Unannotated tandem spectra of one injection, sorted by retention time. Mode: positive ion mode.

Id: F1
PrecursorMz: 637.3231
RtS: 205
peaks:
  89.060: 44
  133.086: 42
  177.112: 23
  211.123: 21
  269.130: 36
  270.136: 21
  271.143: 49
  284.151: 23
  285.159: 80
  343.165: 574
  344.172: 949
  345.176: 202
  469.257: 117
  470.260: 47
  512.238: 82
  513.241: 29
  635.314: 31
  637.324: 999

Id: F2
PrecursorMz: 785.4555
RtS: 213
peaks:
  87.042: 211
  89.059: 999
  133.085: 990
  177.113: 340
  393.209: 187
  481.263: 231
  525.287: 221
  569.315: 175
  765.453: 168
  773.962: 423
  774.463: 516
  774.973: 227
  776.441: 460
  776.942: 400
  777.441: 198
  782.474: 283
  782.976: 342
  785.451: 621

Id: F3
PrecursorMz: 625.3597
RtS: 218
peaks:
  133.085: 30
  245.937: 34
  269.938: 32
  331.952: 31
  343.165: 43
  344.172: 65
  393.970: 47
  455.984: 28
  468.249: 178
  469.251: 58
  477.992: 32
  540.006: 75
  558.016: 37
  593.334: 157
  594.337: 58
  622.029: 999
  623.031: 236
  625.361: 143

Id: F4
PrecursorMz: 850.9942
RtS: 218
peaks:
  89.059: 581
  133.086: 680
  134.088: 121
  175.097: 121
  177.110: 443
  305.158: 115
  331.180: 148
  420.230: 113
  613.335: 125
  840.000: 372
  840.503: 198
  842.483: 225
  842.987: 194
  843.496: 126
  848.318: 115
  848.514: 359
  849.017: 329
  850.996: 999

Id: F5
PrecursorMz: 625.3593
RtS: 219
peaks:
  180.101: 37
  245.937: 44
  247.933: 34
  269.936: 35
  331.954: 40
  343.164: 37
  344.172: 100
  345.177: 35
  468.250: 209
  469.251: 68
  477.988: 39
  540.004: 71
  558.016: 37
  593.334: 206
  594.338: 77
  622.029: 999
  623.031: 248
  625.358: 187

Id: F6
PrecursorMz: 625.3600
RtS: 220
peaks:
  245.936: 39
  246.923: 41
  285.160: 54
  301.156: 46
  343.166: 79
  344.173: 160
  393.968: 36
  468.250: 287
  469.252: 79
  475.994: 41
  477.989: 47
  540.005: 93
  558.016: 55
  593.333: 222
  594.335: 114
  622.029: 999
  623.030: 292
  625.360: 190

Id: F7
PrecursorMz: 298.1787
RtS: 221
peaks:
  83.085: 359
  125.085: 56
  126.091: 999
  127.095: 128
  166.086: 189
  178.088: 82
  180.098: 80
  211.125: 156
  213.138: 78
  225.141: 106
  227.148: 61
  268.165: 81
  270.137: 67
  272.153: 54
  273.157: 82
  285.159: 149
  286.168: 58
  298.180: 374

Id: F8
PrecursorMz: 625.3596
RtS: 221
peaks:
  180.101: 33
  245.937: 36
  301.154: 26
  331.953: 31
  343.167: 42
  344.172: 93
  393.971: 26
  413.976: 26
  468.249: 175
  469.251: 61
  540.008: 74
  558.015: 35
  593.335: 134
  594.335: 68
  595.345: 26
  622.030: 999
  623.032: 253
  625.359: 144

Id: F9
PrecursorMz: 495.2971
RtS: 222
peaks:
  89.059: 32
  396.326: 547
  397.330: 141
  398.332: 35
  414.336: 999
  415.338: 335
  416.342: 56
  495.296: 201

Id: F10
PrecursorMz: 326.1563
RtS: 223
peaks:
  83.085: 133
  89.059: 93
  100.119: 93
  126.091: 255
  130.068: 171
  171.015: 90
  172.071: 116
  181.088: 133
  230.033: 96
  261.142: 93
  271.209: 96
  283.101: 90
  290.190: 96
  291.182: 107
  296.127: 90
  316.152: 101
  324.166: 93
  326.159: 999

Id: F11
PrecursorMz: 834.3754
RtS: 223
peaks:
  180.102: 999
  181.105: 86
  305.186: 175
  306.188: 28
  530.195: 184
  531.202: 45
  532.206: 21
  595.336: 26
  834.375: 149

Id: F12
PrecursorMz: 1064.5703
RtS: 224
peaks:
  180.101: 23
  344.172: 46
  345.180: 152
  346.183: 58
  470.264: 259
  471.269: 70
  472.268: 33
  593.335: 62
  594.337: 29
  595.350: 999
  596.351: 323
  597.353: 84

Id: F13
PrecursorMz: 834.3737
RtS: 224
peaks:
  126.090: 44
  180.102: 999
  181.105: 162
  305.185: 218
  306.188: 48
  530.195: 171
  531.199: 57
  595.349: 20
  834.378: 156

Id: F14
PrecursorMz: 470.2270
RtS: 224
peaks:
  83.086: 38
  120.079: 34
  126.090: 68
  128.067: 31
  180.100: 34
  199.121: 32
  213.100: 35
  215.128: 52
  239.125: 29
  285.117: 35
  303.163: 42
  317.151: 95
  345.095: 27
  345.145: 999
  346.150: 421
  347.154: 35
  468.297: 74
  470.228: 364

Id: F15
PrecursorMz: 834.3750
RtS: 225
peaks:
  126.092: 23
  180.101: 999
  181.104: 100
  305.184: 219
  306.188: 39
  405.108: 24
  530.195: 210
  531.196: 58
  834.366: 144

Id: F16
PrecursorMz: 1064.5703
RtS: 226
peaks:
  345.182: 133
  346.185: 42
  470.263: 237
  471.267: 52
  593.327: 34
  595.351: 999
  596.351: 381
  597.355: 68

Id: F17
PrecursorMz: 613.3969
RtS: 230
peaks:
  122.096: 71
  164.106: 35
  180.101: 61
  182.117: 524
  183.120: 58
  247.181: 129
  248.186: 21
  289.188: 26
  303.168: 38
  307.201: 999
  308.203: 179
  309.206: 22
  610.342: 21
  611.346: 23

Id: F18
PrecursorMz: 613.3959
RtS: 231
peaks:
  122.096: 82
  164.106: 35
  180.101: 84
  181.106: 23
  182.117: 596
  183.119: 57
  247.179: 118
  289.192: 25
  305.182: 21
  307.151: 23
  307.201: 999
  308.206: 217
  309.206: 22
  611.345: 43

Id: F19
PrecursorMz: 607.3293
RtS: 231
peaks:
  133.089: 18
  136.076: 19
  180.102: 387
  181.105: 33
  287.138: 19
  301.155: 39
  303.170: 166
  304.181: 44
  305.181: 17
  307.203: 16
  317.149: 38
  319.163: 24
  329.182: 43
  419.230: 26
  466.223: 17
  604.379: 50
  605.281: 17
  607.328: 999

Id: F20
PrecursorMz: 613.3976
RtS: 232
peaks:
  89.060: 34
  122.097: 45
  164.106: 61
  180.100: 162
  181.104: 40
  182.118: 530
  183.120: 61
  215.125: 32
  247.179: 131
  287.141: 33
  303.167: 66
  304.171: 52
  305.188: 41
  307.201: 999
  308.204: 268
  319.163: 69
  610.340: 55
  611.342: 134

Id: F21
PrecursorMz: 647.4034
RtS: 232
peaks:
  89.058: 112
  133.085: 70
  177.110: 72
  197.115: 61
  215.128: 999
  216.132: 75
  241.143: 53
  259.150: 167
  303.179: 130
  304.181: 34
  330.195: 34
  341.183: 41
  347.203: 64
  611.368: 94
  612.362: 39
  629.373: 84
  630.377: 57
  647.404: 218

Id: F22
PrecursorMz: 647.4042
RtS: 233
peaks:
  89.059: 61
  125.096: 33
  133.084: 67
  177.111: 46
  197.116: 52
  215.127: 999
  216.130: 168
  259.153: 139
  303.178: 168
  305.187: 34
  347.206: 66
  348.215: 33
  391.229: 33
  611.364: 75
  612.370: 44
  629.377: 187
  630.381: 62
  647.404: 285

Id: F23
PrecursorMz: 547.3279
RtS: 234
peaks:
  180.100: 57
  198.113: 37
  223.122: 41
  225.141: 120
  239.151: 65
  271.146: 90
  272.152: 174
  273.154: 63
  283.139: 43
  297.160: 181
  298.167: 618
  299.171: 125
  420.230: 66
  421.231: 38
  422.246: 317
  423.247: 130
  545.304: 186
  547.328: 999

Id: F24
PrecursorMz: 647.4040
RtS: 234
peaks:
  89.058: 93
  133.086: 95
  171.100: 55
  177.115: 38
  215.128: 999
  216.131: 103
  221.144: 47
  259.154: 219
  303.178: 161
  315.147: 35
  347.204: 91
  391.234: 34
  611.365: 114
  612.370: 79
  629.374: 176
  630.375: 58
  644.344: 35
  647.407: 269

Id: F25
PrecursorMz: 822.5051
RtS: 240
peaks:
  81.033: 100
  89.059: 79
  131.076: 68
  133.089: 82
  168.109: 63
  180.105: 165
  197.117: 63
  215.128: 927
  216.133: 122
  241.141: 92
  259.156: 188
  301.150: 76
  303.181: 158
  347.200: 119
  470.266: 71
  805.504: 108
  819.457: 81
  822.510: 999

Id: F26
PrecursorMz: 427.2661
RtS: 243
peaks:
  81.061: 30
  89.060: 28
  126.090: 107
  137.055: 38
  165.071: 29
  168.100: 49
  177.113: 50
  180.103: 41
  267.158: 27
  269.141: 31
  271.105: 37
  299.123: 32
  393.235: 31
  425.181: 165
  425.220: 83
  425.267: 36
  425.298: 54
  427.264: 999

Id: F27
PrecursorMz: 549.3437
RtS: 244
peaks:
  199.132: 72
  225.137: 54
  227.153: 44
  241.170: 38
  271.145: 67
  297.161: 33
  298.168: 88
  299.174: 343
  300.183: 435
  301.190: 179
  302.190: 24
  422.243: 44
  424.258: 129
  425.265: 97
  426.273: 93
  546.320: 28
  547.321: 430
  549.344: 999

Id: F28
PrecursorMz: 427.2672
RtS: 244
peaks:
  123.042: 38
  130.068: 41
  168.101: 41
  175.126: 53
  180.101: 66
  197.121: 46
  215.126: 140
  232.079: 37
  283.164: 49
  293.190: 75
  301.191: 63
  353.216: 46
  356.269: 45
  375.160: 46
  425.176: 305
  425.259: 64
  425.742: 47
  427.268: 999

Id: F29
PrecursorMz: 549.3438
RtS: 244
peaks:
  180.103: 13
  199.132: 38
  225.139: 27
  226.147: 18
  227.155: 19
  240.160: 14
  241.170: 27
  271.143: 28
  285.158: 23
  299.176: 335
  300.183: 513
  301.186: 111
  302.194: 15
  424.259: 67
  425.266: 103
  426.273: 48
  547.320: 109
  549.344: 999

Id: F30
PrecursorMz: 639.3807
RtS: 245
peaks:
  180.102: 117
  211.122: 84
  285.161: 165
  289.154: 54
  301.153: 188
  329.150: 54
  343.165: 202
  344.171: 543
  345.175: 91
  468.248: 840
  469.254: 330
  470.259: 72
  593.332: 999
  594.338: 359
  595.347: 115
  636.369: 54
  637.362: 59
  639.374: 693

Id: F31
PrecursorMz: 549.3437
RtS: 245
peaks:
  197.105: 14
  199.132: 22
  225.140: 36
  226.146: 17
  227.153: 20
  241.170: 20
  271.145: 33
  285.159: 15
  299.175: 336
  300.182: 482
  301.187: 135
  302.188: 13
  424.259: 73
  425.267: 97
  426.272: 37
  427.280: 13
  547.323: 47
  549.344: 999

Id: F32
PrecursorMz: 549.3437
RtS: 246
peaks:
  199.130: 26
  225.138: 28
  226.144: 20
  227.153: 32
  239.154: 14
  241.169: 25
  271.144: 25
  285.160: 20
  299.176: 374
  300.182: 516
  301.188: 113
  302.192: 24
  424.260: 78
  425.267: 104
  426.272: 30
  547.328: 29
  549.344: 999

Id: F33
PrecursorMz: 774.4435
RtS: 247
peaks:
  180.102: 301
  193.120: 69
  197.107: 115
  206.078: 66
  343.168: 91
  344.173: 89
  345.179: 72
  357.181: 721
  358.187: 161
  359.195: 105
  425.206: 70
  592.364: 76
  595.345: 88
  649.357: 387
  650.365: 176
  772.377: 69
  772.437: 111
  774.442: 999

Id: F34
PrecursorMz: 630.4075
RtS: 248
peaks:
  128.110: 51
  133.084: 130
  180.102: 236
  199.132: 999
  223.140: 49
  241.133: 60
  265.163: 59
  301.154: 67
  303.173: 84
  305.188: 166
  335.183: 79
  404.094: 57
  502.276: 62
  595.365: 236
  596.375: 69
  627.283: 77
  628.329: 163
  630.410: 524

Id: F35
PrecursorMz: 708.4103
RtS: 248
peaks:
  180.101: 120
  229.147: 95
  293.128: 95
  319.131: 68
  343.164: 79
  345.181: 424
  418.140: 84
  460.225: 98
  470.265: 231
  471.271: 64
  585.303: 112
  593.335: 124
  594.333: 66
  595.348: 999
  596.351: 430
  597.344: 86
  705.451: 99
  706.397: 208

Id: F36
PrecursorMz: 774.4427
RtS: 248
peaks:
  157.108: 98
  180.099: 231
  197.106: 111
  303.175: 94
  315.154: 89
  337.139: 103
  343.161: 97
  345.179: 112
  357.181: 629
  358.182: 205
  411.224: 106
  595.349: 92
  634.337: 84
  649.360: 466
  650.359: 170
  758.423: 105
  772.433: 197
  774.444: 999

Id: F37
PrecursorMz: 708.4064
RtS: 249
peaks:
  133.084: 61
  180.097: 92
  229.143: 105
  230.147: 66
  285.160: 77
  343.164: 75
  345.182: 379
  460.222: 138
  470.266: 339
  471.275: 106
  585.306: 81
  586.323: 61
  593.335: 81
  595.349: 999
  596.352: 393
  597.356: 115
  704.435: 61
  705.440: 80

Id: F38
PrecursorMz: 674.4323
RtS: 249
peaks:
  133.084: 363
  180.102: 167
  192.102: 127
  199.133: 999
  200.137: 225
  243.163: 103
  257.125: 113
  316.198: 92
  334.208: 117
  362.204: 86
  484.240: 103
  502.257: 143
  552.269: 83
  595.337: 103
  596.364: 83
  627.343: 104
  639.406: 102
  674.437: 759

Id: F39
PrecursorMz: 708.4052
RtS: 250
peaks:
  166.084: 85
  180.100: 138
  229.141: 57
  285.158: 101
  293.135: 59
  343.169: 54
  344.166: 66
  345.180: 355
  346.179: 109
  418.239: 63
  460.226: 74
  470.266: 421
  471.264: 69
  585.314: 187
  593.336: 102
  595.351: 999
  596.352: 452
  705.440: 56

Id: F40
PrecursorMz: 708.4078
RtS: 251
peaks:
  166.088: 39
  180.104: 65
  211.128: 35
  293.140: 34
  345.181: 364
  346.189: 73
  418.140: 45
  418.208: 37
  458.265: 38
  460.221: 66
  470.265: 268
  471.272: 126
  585.304: 36
  586.310: 38
  593.318: 36
  595.350: 999
  596.354: 394
  597.352: 70

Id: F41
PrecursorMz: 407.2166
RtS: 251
peaks:
  101.059: 88
  122.096: 106
  126.092: 108
  150.088: 123
  174.092: 120
  184.083: 84
  192.101: 190
  262.148: 82
  264.124: 120
  275.183: 105
  282.131: 367
  283.142: 206
  293.182: 85
  317.188: 82
  347.203: 211
  353.244: 213
  389.272: 113
  407.217: 999

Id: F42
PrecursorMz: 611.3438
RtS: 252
peaks:
  126.092: 48
  148.074: 42
  150.091: 279
  151.095: 48
  166.086: 76
  168.102: 584
  169.106: 69
  180.103: 154
  233.164: 57
  275.174: 194
  291.174: 93
  292.172: 38
  293.186: 999
  294.187: 174
  305.187: 34
  608.319: 67
  609.334: 112
  611.346: 899

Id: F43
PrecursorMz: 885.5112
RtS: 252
peaks:
  180.105: 61
  284.153: 59
  343.165: 388
  344.174: 145
  466.233: 135
  468.252: 105
  508.251: 76
  510.264: 108
  591.314: 159
  592.328: 173
  593.337: 82
  617.346: 68
  635.345: 123
  760.426: 263
  761.442: 66
  882.475: 112
  883.492: 314
  885.514: 999

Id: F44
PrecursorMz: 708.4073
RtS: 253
peaks:
  166.085: 26
  180.101: 40
  285.158: 27
  286.160: 25
  293.187: 40
  303.169: 38
  343.161: 33
  344.180: 38
  345.181: 324
  346.184: 36
  416.224: 26
  470.263: 299
  471.266: 70
  593.335: 55
  595.349: 999
  596.351: 421
  597.352: 52
  708.404: 37

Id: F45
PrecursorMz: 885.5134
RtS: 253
peaks:
  180.101: 80
  297.160: 81
  343.166: 516
  344.169: 151
  466.234: 148
  468.251: 185
  469.254: 69
  591.321: 93
  592.324: 58
  593.328: 58
  595.343: 77
  635.344: 143
  636.344: 64
  760.426: 211
  761.431: 100
  882.474: 74
  883.496: 351
  885.513: 999

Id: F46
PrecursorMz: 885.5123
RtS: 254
peaks:
  180.103: 118
  343.164: 699
  344.172: 97
  345.174: 61
  466.237: 160
  468.254: 213
  510.255: 83
  591.315: 162
  592.326: 100
  593.335: 153
  594.335: 67
  635.345: 251
  636.343: 88
  760.427: 409
  761.426: 151
  882.484: 91
  883.497: 404
  885.513: 999

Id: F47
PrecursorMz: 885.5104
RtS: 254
peaks:
  343.167: 564
  344.171: 136
  345.172: 66
  464.226: 62
  466.240: 99
  468.249: 301
  510.260: 108
  589.297: 89
  591.312: 102
  593.333: 144
  594.334: 73
  635.342: 201
  636.348: 101
  760.426: 207
  761.442: 136
  881.467: 74
  883.497: 250
  885.509: 999

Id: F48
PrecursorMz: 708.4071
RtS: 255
peaks:
  166.087: 75
  180.100: 111
  303.168: 34
  343.172: 32
  344.176: 74
  345.181: 349
  346.180: 80
  347.182: 40
  407.219: 27
  418.236: 31
  469.259: 32
  470.266: 338
  471.265: 83
  472.277: 26
  593.333: 45
  595.348: 999
  596.351: 373
  597.349: 66

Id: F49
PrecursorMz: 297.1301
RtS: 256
peaks:
  94.066: 68
  95.084: 110
  100.072: 64
  108.081: 64
  123.117: 57
  147.118: 108
  166.088: 59
  182.077: 90
  237.107: 104
  250.934: 55
  252.050: 62
  263.176: 60
  264.170: 64
  279.234: 91
  281.155: 53
  287.844: 106
  295.192: 84
  297.131: 999

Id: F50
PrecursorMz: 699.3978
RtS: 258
peaks:
  166.091: 53
  180.102: 71
  192.103: 44
  210.112: 56
  264.124: 145
  275.177: 55
  282.134: 268
  289.190: 39
  303.173: 49
  347.195: 138
  379.225: 123
  389.206: 64
  406.236: 73
  407.219: 999
  408.220: 278
  409.224: 63
  595.344: 39
  697.401: 42

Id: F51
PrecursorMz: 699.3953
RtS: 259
peaks:
  132.080: 39
  174.091: 65
  180.102: 52
  192.101: 89
  210.112: 106
  220.099: 46
  254.138: 43
  264.121: 199
  282.132: 145
  335.190: 40
  345.181: 43
  347.198: 100
  379.221: 85
  389.207: 57
  407.218: 999
  408.223: 318
  595.354: 51
  596.362: 39

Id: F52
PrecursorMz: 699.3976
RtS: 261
peaks:
  174.091: 74
  180.103: 84
  192.101: 106
  193.099: 38
  210.112: 102
  220.100: 44
  222.112: 61
  264.123: 160
  282.133: 205
  335.202: 52
  345.181: 39
  347.198: 56
  379.223: 86
  389.209: 68
  406.231: 51
  407.217: 999
  408.223: 194
  595.352: 48

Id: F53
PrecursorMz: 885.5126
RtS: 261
peaks:
  180.099: 67
  331.168: 70
  343.164: 731
  344.167: 171
  466.236: 107
  468.247: 207
  469.256: 64
  510.265: 96
  591.310: 91
  593.329: 263
  594.337: 92
  635.345: 205
  636.345: 91
  760.427: 184
  761.417: 66
  761.460: 66
  883.508: 192
  885.513: 999

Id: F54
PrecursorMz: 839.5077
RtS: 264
peaks:
  193.122: 130
  194.117: 174
  271.143: 187
  272.152: 178
  298.168: 355
  305.179: 102
  420.230: 119
  422.240: 536
  423.249: 361
  424.260: 128
  545.308: 330
  547.330: 646
  548.327: 281
  590.341: 202
  617.321: 115
  836.519: 100
  837.490: 548
  839.508: 999

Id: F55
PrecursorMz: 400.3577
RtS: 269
peaks:
  398.342: 999
  400.355: 237

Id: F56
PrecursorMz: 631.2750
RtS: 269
peaks:
  126.089: 180
  161.138: 177
  168.103: 278
  180.100: 292
  210.111: 223
  279.112: 345
  285.161: 640
  335.170: 298
  335.195: 249
  336.198: 324
  347.162: 182
  444.189: 374
  462.198: 999
  463.201: 194
  464.207: 223
  595.361: 200
  613.241: 197
  631.274: 559

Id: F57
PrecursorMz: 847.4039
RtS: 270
peaks:
  120.078: 291
  130.063: 291
  133.064: 232
  133.084: 184
  168.104: 350
  180.102: 486
  213.096: 205
  273.153: 184
  293.186: 635
  315.170: 208
  346.193: 194
  403.322: 330
  422.245: 680
  423.249: 309
  428.216: 187
  595.331: 236
  843.473: 350
  847.398: 999

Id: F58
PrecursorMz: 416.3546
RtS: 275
peaks:
  134.107: 37
  141.091: 37
  145.055: 39
  147.119: 68
  161.133: 92
  162.137: 60
  216.052: 39
  255.212: 62
  273.219: 73
  291.208: 38
  293.187: 55
  313.100: 46
  333.195: 49
  398.305: 37
  398.338: 97
  399.281: 37
  414.250: 50
  416.354: 999

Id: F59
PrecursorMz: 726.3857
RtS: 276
peaks:
  150.091: 59
  283.148: 51
  309.119: 62
  311.135: 57
  343.166: 84
  344.171: 76
  379.289: 57
  416.195: 100
  436.218: 47
  541.276: 216
  542.286: 77
  583.298: 63
  595.325: 49
  600.288: 45
  601.309: 150
  666.369: 59
  709.381: 45
  726.388: 999

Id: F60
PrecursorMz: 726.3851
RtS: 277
peaks:
  150.093: 139
  180.101: 365
  212.132: 166
  235.103: 103
  293.188: 117
  309.121: 189
  343.168: 330
  344.171: 295
  416.198: 123
  417.205: 146
  541.280: 380
  542.284: 125
  600.295: 166
  601.312: 107
  602.321: 228
  666.373: 133
  723.433: 142
  726.389: 999

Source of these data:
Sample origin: Homo sapiens
Acquired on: maXis impact HD
Extract: 90% ethanol-water
Method: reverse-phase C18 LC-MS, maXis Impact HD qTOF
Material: stool (fecal swab)
Study: American Gut Phase 1 - Metabolomics
MassIVE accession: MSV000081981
